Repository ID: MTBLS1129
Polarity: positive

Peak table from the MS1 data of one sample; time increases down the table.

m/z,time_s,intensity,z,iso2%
280.097,391,7.2e3,-,-
151.035,391,6.6e3,-,-
100.112,391,5.6e3,-,-
77.039,391,4.7e3,-,-
147.086,391,2.9e3,-,-
400.303,391,5.4e3,1,-
594.351,391,4.0e3,1,-
354.283,391,2.8e3,-,-
365.137,391,2.8e3,-,-
502.293,391,7.6e3,-,-
305.662,391,6.9e3,2,-
217.101,391,4.3e3,-,-
300.991,392,9.1e3,1,15
518.254,392,5.4e3,1,-
413.265,392,2.7e3,-,-
363.318,392,6.9e3,-,-
412.780,392,2.5e3,-,-
510.355,392,6.6e3,-,-
259.153,393,3.6e3,-,-
406.272,393,1.1e4,1,-
762.571,393,2.7e3,-,-
468.310,393,2.5e3,-,-
414.357,393,1.0e4,-,-
399.176,393,9.8e3,-,-
301.140,393,8.2e3,1,-
508.301,393,3.9e3,-,-
445.173,393,2.9e3,-,-
496.387,393,2.3e3,2,-
371.099,393,3.9e3,1,29
371.765,393,3.3e3,3,-
790.555,393,3.0e3,-,-
498.864,393,3.0e3,2,-
762.589,393,2.8e3,-,-
468.305,393,2.5e3,-,-
239.966,394,6.4e3,-,-
217.104,394,4.9e3,-,-
476.846,394,3.0e3,2,-
272.933,394,5.5e3,-,-
574.318,394,4.6e3,1,-
718.540,394,3.3e3,1,-
282.903,394,3.3e3,-,-
342.336,395,9.0e3,-,-
454.835,395,2.5e3,2,-
126.989,395,4.0e3,-,-
674.505,395,3.6e3,-,-
290.945,395,2.3e3,-,-
272.936,395,5.4e3,-,-
371.769,395,3.3e3,-,-
354.283,395,2.8e3,-,-
421.229,395,2.7e3,-,-
400.339,396,3.9e3,-,-
784.579,396,2.7e3,-,-
266.935,396,2.4e3,-,-
630.477,396,4.4e3,1,-
282.907,396,3.2e3,-,-
461.230,396,3.0e3,-,-
824.538,397,3.2e3,-,-
412.781,397,2.7e3,-,-
256.954,397,2.6e3,-,-
798.631,397,2.4e3,1,-
440.410,398,7.7e3,1,-
586.449,398,5.6e3,1,-
270.605,398,4.0e3,-,-
570.245,398,2.6e3,-,-
273.914,398,2.4e3,-,-
530.360,398,5.9e3,1,-
482.236,398,5.8e3,-,-
292.300,398,5.1e3,1,-
243.644,398,4.3e3,2,-
443.243,398,3.8e3,-,-
270.609,398,3.2e3,-,-
565.253,398,2.8e3,1,-
520.229,398,2.4e3,-,-
592.329,398,2.4e3,-,-
310.310,398,2.3e3,-,-
385.379,398,2.3e3,-,-
273.667,398,1.3e4,2,-
780.510,398,6.4e3,1,-
293.663,398,5.0e3,2,-
744.587,398,3.8e3,-,-
614.447,398,2.9e3,-,-
399.394,398,2.7e3,-,-
441.203,398,2.7e3,-,-
437.195,399,3.2e3,-,-
570.355,399,2.6e3,-,-
542.425,399,6.0e3,1,-
272.659,399,5.7e3,2,-
236.999,399,3.2e3,-,-
253.633,399,2.5e3,-,-
468.308,399,1.4e4,1,-
272.933,399,5.2e3,-,-
365.132,399,2.5e3,-,-
736.482,400,8.4e3,1,-
498.400,400,6.1e3,-,-
309.276,400,3.9e3,-,-
354.282,400,3.0e3,-,-
297.239,400,2.9e3,-,-
239.966,400,6.6e3,-,-
413.269,400,3.6e3,-,-
810.561,400,3.1e3,-,-
341.266,400,2.7e3,-,-
274.656,400,5.1e3,-,-
167.986,400,2.8e3,-,-
459.326,400,2.4e3,-,-
766.530,401,4.5e3,1,25
454.373,401,4.1e3,1,-
238.943,401,2.8e3,-,-
280.157,401,3.7e3,-,-
126.994,401,3.0e3,-,-
692.458,402,7.9e3,1,-
410.347,402,2.4e3,-,-
415.302,402,4.5e3,1,-
480.307,402,2.3e3,-,-
151.096,402,1.1e4,-,-
722.503,402,7.5e3,1,18
389.220,402,6.1e3,-,-
327.577,402,5.7e3,-,-
394.349,402,5.6e3,1,-
345.194,402,4.4e3,-,-
330.249,402,3.8e3,-,-
366.320,402,3.7e3,1,-
311.275,402,3.2e3,-,-
440.368,402,3.2e3,1,-
267.250,402,3.0e3,-,-
343.224,403,9.5e3,1,-
360.361,403,5.4e3,1,-
627.532,403,4.6e3,-,-
172.113,403,3.9e3,2,-
299.198,403,2.4e3,-,-
228.233,403,1.3e4,-,-
399.263,403,3.5e3,-,-
228.229,403,1.3e4,-,-
678.477,403,1.0e4,1,10
355.244,404,2.5e3,-,-
648.432,404,7.0e3,1,-
125.087,404,5.7e3,-,-
744.579,404,4.1e3,-,-
273.914,404,2.6e3,-,-
256.954,404,2.5e3,-,-
445.331,404,3.6e3,-,-
273.917,404,2.5e3,-,-
634.451,404,1.2e4,1,8
239.966,404,5.7e3,-,-
390.297,405,1.2e4,1,-
426.356,405,7.0e3,-,-
261.130,405,3.7e3,-,-
282.903,405,3.2e3,-,-
117.959,405,3.1e3,-,-
639.406,405,2.7e3,1,-
790.559,405,2.5e3,-,-
368.314,405,3.0e3,-,-
604.405,406,6.2e3,-,-
590.425,406,1.3e4,1,-
126.989,406,3.4e3,-,-
595.382,406,3.3e3,1,-
400.273,406,3.2e3,-,-
273.914,406,3.0e3,-,-
239.962,407,5.3e3,-,-
359.242,407,2.8e3,-,-
472.359,407,2.3e3,-,-
718.572,407,2.3e3,-,-
546.399,407,1.2e4,1,-
239.966,407,6.1e3,-,-
551.356,407,3.7e3,1,-
125.083,408,6.8e3,-,-
677.342,408,4.8e3,1,19
534.389,408,2.9e3,-,-
536.371,408,2.4e3,-,-
490.329,408,1.2e4,1,8
560.380,408,4.8e3,1,-
391.778,408,2.6e3,-,-
502.372,408,8.6e3,1,-
507.327,408,6.2e3,-,-
273.917,408,2.6e3,-,-
762.601,408,2.4e3,1,-
229.139,409,4.2e3,-,-
226.160,409,3.0e3,-,-
173.132,409,3.0e3,-,-
575.504,409,2.4e3,-,-
458.345,409,4.8e3,-,-
124.958,409,3.1e3,-,-
463.301,409,6.9e3,-,-
313.274,409,2.4e3,-,-
365.139,409,2.3e3,-,-
231.907,410,2.8e3,-,-
419.275,410,7.3e3,1,-
375.249,410,7.2e3,1,-
745.592,410,2.3e3,-,-
472.400,410,6.5e3,1,-
454.329,410,3.4e3,-,-
516.356,410,4.4e3,1,-
474.295,411,3.6e3,-,-
400.271,411,3.5e3,-,-
238.943,411,2.8e3,-,-
590.420,411,2.7e3,-,-
282.907,411,3.2e3,-,-
392.278,411,2.3e3,-,-
381.382,411,9.3e3,1,-
428.856,412,1.8e4,-,-
429.860,412,1.1e4,-,-
496.372,412,3.1e3,-,-
512.324,412,2.6e3,-,-
391.281,412,6.4e3,-,-
466.328,412,5.2e3,1,-
722.515,412,4.1e3,1,-
115.963,412,7.4e3,-,-
504.305,413,1.3e4,1,-
125.087,413,6.5e3,-,-
273.917,413,2.6e3,-,-
260.638,413,1.2e4,-,-
520.272,413,6.1e3,-,-
330.245,413,5.4e3,-,-
369.122,413,3.0e3,-,-
472.327,413,3.0e3,-,-
260.641,413,1.1e4,-,-
665.461,414,5.5e3,-,-
440.369,414,2.8e3,-,-
104.107,414,1.4e4,-,-
546.353,414,1.0e4,1,-
281.662,414,1.0e4,2,-
608.325,414,3.1e3,1,-
282.903,414,2.9e3,-,-
628.536,414,2.4e3,-,-
476.369,415,8.1e3,1,-
790.562,415,2.4e3,-,-
454.607,415,1.1e4,-,-
261.130,415,4.2e3,-,-
744.576,415,5.4e3,-,-
272.933,415,3.7e3,-,-
372.272,415,2.4e3,2,-
167.552,415,2.3e3,-,-
148.087,415,2.9e3,-,-
197.916,415,2.8e3,-,-
256.954,415,2.4e3,-,-
273.914,416,3.0e3,-,-
433.255,416,2.4e3,-,-
312.362,416,1.4e4,1,-
225.911,416,9.5e3,-,-
229.139,416,4.7e3,-,-
437.195,416,4.0e3,-,-
201.974,416,3.0e3,-,-
167.547,416,2.4e3,-,-
217.104,417,6.0e3,-,-
669.413,417,3.7e3,1,-
266.935,417,3.4e3,-,-
762.587,417,3.0e3,-,-
413.271,417,4.8e3,-,-
421.266,417,3.4e3,-,-
311.292,417,3.1e3,-,-
733.553,417,2.5e3,-,-
554.321,417,3.6e3,-,-
285.646,417,2.3e3,-,-
125.084,418,7.0e3,-,-
478.328,418,5.9e3,1,-
309.203,418,1.0e4,1,-
383.204,418,3.0e3,-,-
372.268,418,2.4e3,-,-
688.520,418,5.5e3,1,-
669.424,418,3.5e3,-,-
574.385,419,4.0e3,-,-
359.237,419,2.8e3,-,-
166.102,419,2.6e3,-,-
526.314,419,2.5e3,-,-
297.240,419,3.8e3,-,-
365.138,419,2.4e3,-,-
413.268,419,4.7e3,-,-
82.016,420,3.1e3,-,-
508.338,420,3.0e3,-,-
644.492,420,8.6e3,1,-
285.241,420,3.5e3,-,-
441.188,420,1.1e4,1,-
425.426,420,4.4e3,-,-
403.234,420,3.5e3,-,-
101.951,421,9.3e3,-,-
231.909,421,7.8e3,-,-
151.034,421,6.9e3,-,-
576.517,421,3.3e3,-,-
448.289,421,8.7e3,-,-
329.159,421,3.3e3,-,-
359.242,421,2.3e3,-,-
399.216,421,1.7e4,-,-
780.548,421,1.7e4,1,-
566.276,421,1.6e4,1,7
600.468,421,1.1e4,1,-
588.259,421,6.3e3,-,-
302.615,421,5.6e3,-,-
752.518,421,4.9e3,1,-
804.549,421,3.9e3,-,-
550.388,421,3.8e3,-,-
377.232,421,3.3e3,-,-
740.548,421,3.0e3,-,-
579.271,421,2.8e3,-,-
798.540,421,2.7e3,-,-
778.535,421,2.6e3,-,-
808.582,422,1.8e4,1,-
526.289,422,1.7e4,-,-
461.263,422,1.7e4,1,13
766.570,422,7.9e3,1,55
421.270,422,7.1e3,-,-
963.638,422,6.4e3,-,-
583.269,422,6.0e3,-,-
867.540,422,6.0e3,1,-
261.650,422,5.9e3,2,-
806.567,422,5.2e3,-,-
529.251,422,4.1e3,1,73
754.535,422,3.8e3,1,-
443.251,422,3.5e3,-,-
727.571,422,3.5e3,-,-
832.579,422,3.4e3,-,-
620.194,422,3.4e3,-,-
495.235,422,3.3e3,-,-
985.610,422,3.2e3,-,-
493.809,422,3.1e3,-,-
252.649,422,3.1e3,-,-
383.276,422,3.0e3,-,-
622.196,422,2.7e3,-,-
650.231,422,2.6e3,1,-
572.367,422,2.6e3,-,-
865.523,422,2.4e3,-,-
741.536,422,2.4e3,-,-
611.923,422,2.3e3,2,-
271.158,422,2.3e3,-,-
482.838,422,1.8e4,1,-
310.309,422,1.5e4,1,-
518.256,422,1.2e4,1,-
273.166,422,8.2e3,-,-
500.245,422,7.0e3,-,-
504.534,422,5.5e3,-,-
290.140,422,5.2e3,-,-
520.772,422,4.7e3,-,-
512.282,422,3.9e3,2,-
279.612,422,3.8e3,-,-
367.179,422,3.3e3,-,-
589.175,422,2.8e3,-,-
483.945,422,2.7e3,-,-
760.930,422,2.3e3,-,-
271.980,422,3.9e3,-,-
561.395,422,3.0e3,-,-
177.956,422,2.9e3,-,-
459.219,422,2.6e3,-,-
556.442,422,1.1e4,1,-
541.292,422,4.2e3,2,-
561.404,422,3.1e3,-,-
631.330,423,1.4e4,1,-
646.278,423,7.1e3,-,-
370.365,423,5.3e3,1,-
514.331,423,4.8e3,2,-
445.336,423,3.5e3,-,-
531.307,423,2.8e3,2,-
82.018,423,2.5e3,-,-
515.352,423,2.5e3,-,-
524.907,423,6.9e3,-,-
530.377,423,4.4e3,-,-
332.625,423,3.9e3,2,-
506.359,423,1.2e4,1,-
543.345,423,1.1e4,2,-
323.638,423,8.6e3,2,-
625.312,423,7.9e3,-,-
184.072,423,5.6e3,-,-
592.346,423,5.1e3,1,-
315.648,423,3.9e3,2,-
614.334,423,3.8e3,-,-
294.185,423,3.8e3,2,-
647.290,423,3.5e3,-,-
311.162,423,3.0e3,-,-
630.300,423,2.6e3,-,-
283.661,423,2.4e3,-,-
290.669,424,1.6e4,2,-
626.305,424,4.0e3,-,-
614.341,424,3.5e3,-,-
332.131,424,2.3e3,-,-
512.413,424,1.4e4,1,-
735.416,424,1.1e4,1,-
376.319,424,4.0e3,1,-
512.418,424,1.3e4,1,-
442.390,424,9.2e3,1,-
517.370,424,4.2e3,1,-
468.390,425,1.3e4,1,-
473.345,425,8.6e3,1,-
355.283,425,6.8e3,1,-
69.994,425,3.5e3,-,-
343.786,425,3.1e3,-,-
472.363,425,3.0e3,-,-
124.961,425,2.8e3,-,-
184.001,425,5.1e3,-,-
451.362,425,2.9e3,-,-
238.943,426,2.8e3,-,-
475.280,426,3.7e3,1,-
239.969,426,3.3e3,-,-
218.148,426,2.6e3,-,-
429.318,426,1.4e4,1,-
399.769,426,8.8e3,-,-
407.335,426,7.1e3,-,-
424.362,426,6.4e3,1,-
344.312,426,3.3e3,-,-
391.775,426,3.2e3,-,-
218.151,426,2.8e3,-,-
272.933,426,2.3e3,-,-
665.470,427,5.8e3,-,-
371.766,427,5.6e3,-,-
